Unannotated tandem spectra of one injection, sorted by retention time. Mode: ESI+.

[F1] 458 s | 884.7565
884.761 100
835.688 12
826.644 21
813.696 12
184.073 17
86.098 6

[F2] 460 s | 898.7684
898.773 100
895.828 2
868.636 2
840.641 1
839.579 1
838.631 4
838.606 1
827.710 3
198.090 3
184.074 15
86.099 5

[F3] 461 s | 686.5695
686.567 100
669.569 26
669.541 28
651.545 33
585.474 5
550.664 10
550.625 89
387.290 42
339.313 4
339.286 43
313.256 25
298.372 3
215.185 3
215.172 3
213.164 3
201.163 4
173.132 7
159.113 2

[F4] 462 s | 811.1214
752.589 40
751.627 10
751.584 100
627.594 88
626.589 21
186.077 5
185.073 15
184.073 89

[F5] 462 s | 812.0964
812.088 22
809.668 81
788.670 48
787.662 36
752.581 55
750.578 36
628.617 19
628.594 23
628.579 33
627.581 14
613.627 5
184.074 100

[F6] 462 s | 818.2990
185.079 15
184.073 100

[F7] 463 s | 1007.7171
1007.710 23
813.682 100
184.074 13

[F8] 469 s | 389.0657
389.064 7
371.053 16
195.036 100
152.989 2
134.979 5
116.969 32

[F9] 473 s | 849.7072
846.972 3
790.606 100
666.613 52
184.073 7

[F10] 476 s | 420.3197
420.321 100
411.316 23
325.036 6
313.029 6
313.007 4
309.053 2
297.008 4
274.252 3
264.270 9
240.032 2
222.023 4
184.075 2
162.947 15

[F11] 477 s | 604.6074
604.601 100
586.602 10
282.279 7
265.266 1
264.289 3
264.268 25
252.272 2
250.251 6
236.238 17
224.248 1
109.105 1

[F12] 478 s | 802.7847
800.140 11
784.677 13
185.076 34
184.074 100
125.000 5
86.099 2

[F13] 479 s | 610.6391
575.479 99
313.277 100
59.077 16

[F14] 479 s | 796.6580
796.663 100
794.553 1
794.131 1
737.543 2
634.615 5
618.613 4
617.516 3
616.600 17
613.573 1
604.607 2
370.372 1
282.277 1
266.283 1
264.268 7
252.270 2
250.252 2
184.074 6

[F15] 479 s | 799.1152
799.108 59
737.567 4
605.095 4
605.068 48
587.047 3
575.497 10
411.046 100
264.270 5
217.016 71
184.069 8

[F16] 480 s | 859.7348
823.666 15
801.682 100
783.674 2
764.595 30
640.601 37
600.607 3
184.073 31

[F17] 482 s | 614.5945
597.536 5
579.524 100
578.528 3
577.513 4
341.295 8
340.293 12
339.290 6
315.282 6
314.276 11
313.272 8

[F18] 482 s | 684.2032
684.202 100
682.057 1
651.148 1
475.003 1
445.119 1
429.088 32
415.028 1
400.985 3
359.030 1
355.070 15
341.018 19
324.988 1
295.103 1
281.050 3
267.000 3
221.083 6
207.031 4
147.066 2

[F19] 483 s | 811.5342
811.538 32
793.673 49
752.588 20
752.540 9
751.591 4
631.620 23
628.599 8
628.536 11
617.565 7
617.511 76
617.183 8
616.563 4
613.616 8
263.257 7
262.250 6
217.018 28
185.076 5
184.073 100

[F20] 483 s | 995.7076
995.719 52
935.660 7
935.633 7
935.525 6
845.541 4
802.659 2
801.681 100
184.074 17

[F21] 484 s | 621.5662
619.580 2
603.587 65
603.531 100
585.569 6
573.580 2
529.498 4
339.290 66
281.269 2
280.262 3
265.274 2
265.252 6
263.257 16
262.254 21
251.255 4
247.240 4
236.237 3
135.118 4

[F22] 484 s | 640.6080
623.555 9
605.541 100
604.533 4
341.296 34
340.293 54
339.291 24

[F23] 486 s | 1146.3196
1146.324 100
1111.258 2
1095.262 5
864.683 2
836.138 5
835.680 2
805.635 2
593.164 2
577.161 2
519.140 4
503.106 7
445.115 7
429.088 12
371.118 5
371.100 9
355.073 14
341.013 2
281.052 6

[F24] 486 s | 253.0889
253.089 6
195.036 100
152.989 4
134.978 7
116.969 78
114.952 3
88.941 2
59.064 40

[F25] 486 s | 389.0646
389.066 5
371.056 18
195.037 100
152.989 2
134.979 5
116.969 32

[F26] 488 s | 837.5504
835.022 2
778.608 100
654.615 54
643.527 3

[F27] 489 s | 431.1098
431.108 4
237.083 100
195.037 70
134.978 6
116.969 23

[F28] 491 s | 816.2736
797.688 6
184.074 100
125.001 4
86.098 2

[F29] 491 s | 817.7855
815.120 6
799.693 7
186.078 12
185.076 32
184.074 100
125.001 3

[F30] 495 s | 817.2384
815.703 11
814.113 3
798.684 5
797.691 3
185.077 14
184.074 100
125.001 5

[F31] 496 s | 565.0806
565.080 6
371.054 100
353.043 3
329.008 13
310.996 6
268.950 4
195.036 26
116.969 2

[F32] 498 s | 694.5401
694.539 23
579.531 100
407.261 2

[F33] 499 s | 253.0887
253.091 8
195.036 100
152.990 3
134.979 7
116.969 76
114.953 3
88.939 3
59.065 42

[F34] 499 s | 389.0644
389.066 5
371.056 16
195.036 100
152.989 2
134.979 4
116.969 34

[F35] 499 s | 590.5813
590.585 100
572.579 10
462.209 9
254.256 12
236.265 6
236.239 33
195.039 16
116.969 10
114.951 2
85.106 2

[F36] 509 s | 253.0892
253.089 8
195.036 100
152.989 3
134.978 7
116.969 81
114.953 3
88.939 3
59.065 41

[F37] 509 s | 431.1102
431.108 6
237.083 100
195.035 76
152.990 3
134.980 6
116.969 20

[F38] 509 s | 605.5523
605.550 100
587.595 25
575.596 5
369.388 3
283.280 5
282.279 5
265.272 38
264.268 57
255.255 3
254.245 6
252.268 4
251.257 5
250.252 11
238.259 4
237.240 24
236.237 43
224.238 4
95.086 3

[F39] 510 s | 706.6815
706.679 100
704.447 2
648.619 1
630.612 5
517.416 1
337.226 1
264.268 2
184.071 1
59.086 1
59.064 15

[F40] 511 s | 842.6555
842.661 89
839.940 2
782.589 3
647.560 2
630.623 9
195.036 100
184.072 16
134.985 2
116.977 2
116.969 4

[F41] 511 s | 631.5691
631.565 100
613.636 3
613.604 21
601.606 4
368.382 2
283.284 6
282.280 7
281.267 3
280.266 8
265.272 40
264.269 59
263.255 18
262.253 31
253.268 3
252.270 4
250.257 3

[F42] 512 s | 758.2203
758.221 100
755.820 1
741.195 1
503.107 14
475.002 1
429.088 9
415.036 6
400.985 1
355.070 6
341.018 8
326.967 2
299.061 1
295.103 1
281.051 17
266.999 1
221.084 3
207.031 2
147.066 2

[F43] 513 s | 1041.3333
1041.328 100
981.592 5
964.237 22
848.723 5
848.696 23
787.101 3
594.147 4
504.095 5
503.116 7
446.127 5
445.120 7
430.089 12
429.091 18
372.109 5
372.093 6
371.103 16
355.070 10
281.048 6

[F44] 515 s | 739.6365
739.632 100
704.568 15
556.502 3
430.340 1
370.366 11
370.355 6
369.356 4
369.336 2
282.283 3
59.065 8
59.060 2

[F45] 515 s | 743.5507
743.559 100
685.630 3
658.597 2
613.464 1
599.457 2
599.442 1
591.449 10
577.421 16
573.437 1
559.414 7
551.404 8
537.391 13
375.212 3
245.118 3
231.104 2
195.037 1
185.077 1
184.077 3

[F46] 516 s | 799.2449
799.246 5
781.081 6
605.071 33
587.055 18
411.047 100
393.038 4
217.018 57

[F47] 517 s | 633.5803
633.584 100
615.625 82
285.304 5
269.299 4
267.290 28
266.286 46
264.260 8
263.257 8
111.124 2

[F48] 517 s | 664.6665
664.669 80
646.639 100
646.550 19
629.542 25
629.516 15
608.399 17
552.333 10
495.269 4
339.296 6
297.300 6
280.297 6
279.288 33
278.291 4
278.283 9
264.267 8
59.071 4
59.061 6

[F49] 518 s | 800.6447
782.672 3
740.611 6
690.623 11
659.629 34
606.606 5
571.471 5
530.192 12
525.406 7
262.216 4
261.220 6
195.036 100
185.077 6
184.074 76
116.967 4

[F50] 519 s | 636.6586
618.618 100
600.607 12
588.606 2
282.281 7
264.269 47
252.268 4

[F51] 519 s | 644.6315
644.631 100
642.613 1
626.624 10
296.296 4
282.279 4
278.286 17
266.285 3
264.268 22
262.251 1
252.271 3
250.254 1

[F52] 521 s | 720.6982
720.695 100
660.618 5
579.533 46
369.358 1
338.280 2
59.066 13

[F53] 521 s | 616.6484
369.364 91
278.214 26
250.251 100
161.131 40

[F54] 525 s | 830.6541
828.072 7
771.501 7
770.603 4
742.458 6
730.456 3
723.347 6
703.576 7
689.638 3
647.500 8
618.611 5
618.004 3
335.219 3
195.036 100
184.073 77
152.993 3
116.970 6

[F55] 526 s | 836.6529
836.652 100
834.005 1
793.593 1
777.661 1
777.630 1
777.590 1
776.583 1
695.631 5
653.600 1
642.626 13
484.279 1
476.385 14
391.393 1
378.410 1
361.274 16
269.228 1
217.019 2
184.074 2

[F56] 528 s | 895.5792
895.573 64
880.714 4
878.644 4
877.568 3
837.727 9
810.657 3
810.595 3
701.546 100
333.202 3
184.073 6

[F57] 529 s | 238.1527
238.154 24
196.145 7
196.103 4
196.040 86
195.036 48
179.083 5
152.989 5
137.081 2
135.984 5
134.979 9
117.972 58
116.969 100
115.954 5
114.955 6
90.955 2
90.907 2
88.937 8
84.084 7

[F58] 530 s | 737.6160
737.611 100
720.589 1
702.583 22
702.559 4
684.580 2
632.652 2
579.572 3
579.550 6
579.527 5
432.290 4
431.281 3
419.351 5
418.336 3
351.225 2
180.002 2
179.000 3
59.072 2
59.063 4

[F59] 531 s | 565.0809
565.082 8
371.054 100
353.043 3
329.007 15
310.998 6
268.950 3
195.036 27
116.969 3

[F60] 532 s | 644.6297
644.639 100
626.636 6
626.612 1
609.636 1
609.571 15
450.357 1
343.301 1
342.307 1
341.304 1
290.282 1
280.267 2
264.268 2
262.273 1
262.251 25
250.256 4
195.035 2

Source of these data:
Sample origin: Homo sapiens
Study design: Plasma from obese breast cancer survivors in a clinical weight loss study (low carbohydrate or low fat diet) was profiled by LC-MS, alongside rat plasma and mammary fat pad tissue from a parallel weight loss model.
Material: plasma
Method: QTOF positive mode
Data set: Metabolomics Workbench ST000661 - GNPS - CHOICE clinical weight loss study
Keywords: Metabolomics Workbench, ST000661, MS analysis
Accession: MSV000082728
